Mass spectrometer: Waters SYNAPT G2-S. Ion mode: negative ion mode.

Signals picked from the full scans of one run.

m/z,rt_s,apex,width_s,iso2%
875.435,630,1.1e3,34,-
283.110,630,1.1e3,5,-
790.560,630,1.0e3,16,-
804.415,630,1.0e3,48,-
836.415,630,6.6e2,19,-
891.504,630,5.8e2,10,-
780.544,631,1.4e3,30,-
866.441,631,8.6e2,33,-
869.426,631,8.3e2,56,-
832.441,631,7.7e2,12,-
861.454,632,1.5e3,53,-
887.459,632,1.3e3,40,-
311.295,632,1.2e3,20,-
826.554,632,1.2e3,27,-
466.344,632,1.0e3,23,-
835.426,632,9.4e2,15,-
816.543,632,7.8e2,15,-
664.382,632,7.7e2,20,-
909.484,632,6.5e2,21,-
718.502,632,6.5e2,18,-
822.428,633,1.5e3,61,-
864.442,633,1.3e3,59,-
1011.485,633,1.2e3,54,-
789.507,633,1.1e3,33,-
1010.473,633,9.5e2,31,-
895.462,633,9.4e2,10,-
781.533,633,8.9e2,5,-
565.228,633,8.3e2,25,-
294.182,633,7.5e2,31,-
737.492,633,7.4e2,10,-
576.458,634,1.5e3,4,-
841.437,634,1.4e3,23,-
663.462,634,1.2e3,4,-
795.542,634,9.6e2,6,-
534.294,634,7.9e2,28,-
460.347,634,6.5e2,8,-
411.383,634,6.1e2,14,-
947.458,634,5.8e2,12,-
788.420,634,5.4e2,10,-
741.511,635,1.5e3,9,-
790.567,635,1.2e3,18,-
808.494,635,8.9e2,14,-
808.546,635,8.6e2,13,-
912.470,635,8.4e2,20,-
850.513,635,7.0e2,8,-
728.522,635,6.7e2,19,-
919.440,635,5.9e2,17,-
469.308,636,1.4e3,14,-
805.399,636,9.2e2,49,-
770.510,636,9.1e2,14,-
891.454,636,8.1e2,20,-
736.488,636,7.8e2,10,-
876.559,636,7.2e2,12,-
903.556,637,1.2e3,68,-
1009.472,637,1.1e3,48,-
893.541,637,1.0e3,43,-
899.471,637,7.8e2,9,-
822.559,637,7.8e2,24,-
815.544,637,5.6e2,8,-
842.429,637,5.4e2,6,-
876.478,639,1.2e3,15,-
805.578,639,1.1e3,39,-
891.524,639,8.1e2,18,-
467.241,639,5.7e2,14,-
894.464,639,5.6e2,9,-
914.578,640,7.9e2,9,-
908.473,640,7.0e2,10,-
874.459,641,1.5e3,50,-
843.541,641,1.3e3,14,-
495.334,641,1.3e3,12,-
807.525,641,9.1e2,9,-
860.443,641,8.0e2,23,-
921.478,641,5.7e2,10,-
677.523,641,5.5e2,8,-
895.524,642,9.4e2,17,-
892.478,642,7.8e2,21,-
861.418,642,7.6e2,11,-
907.431,642,7.2e2,14,-
804.536,642,7.1e2,11,-
824.563,642,7.1e2,18,-
845.551,643,8.1e2,15,-
701.474,643,6.9e2,9,-
803.415,644,1.2e3,51,-
787.544,644,1.1e3,28,-
795.510,644,1.1e3,5,-
888.447,644,9.9e2,40,-
757.507,644,8.6e2,6,-
830.427,644,7.6e2,15,-
938.467,644,5.7e2,9,-
508.355,645,1.2e3,15,-
890.458,645,1.1e3,28,-
779.382,645,9.0e2,38,-
701.503,645,8.0e2,7,-
763.388,645,7.4e2,21,-
903.461,645,6.8e2,14,-
309.174,645,6.6e2,20,-
818.426,645,6.4e2,13,-
799.665,645,6.4e2,10,-
767.536,646,1.1e3,20,-
297.244,646,8.6e2,12,-
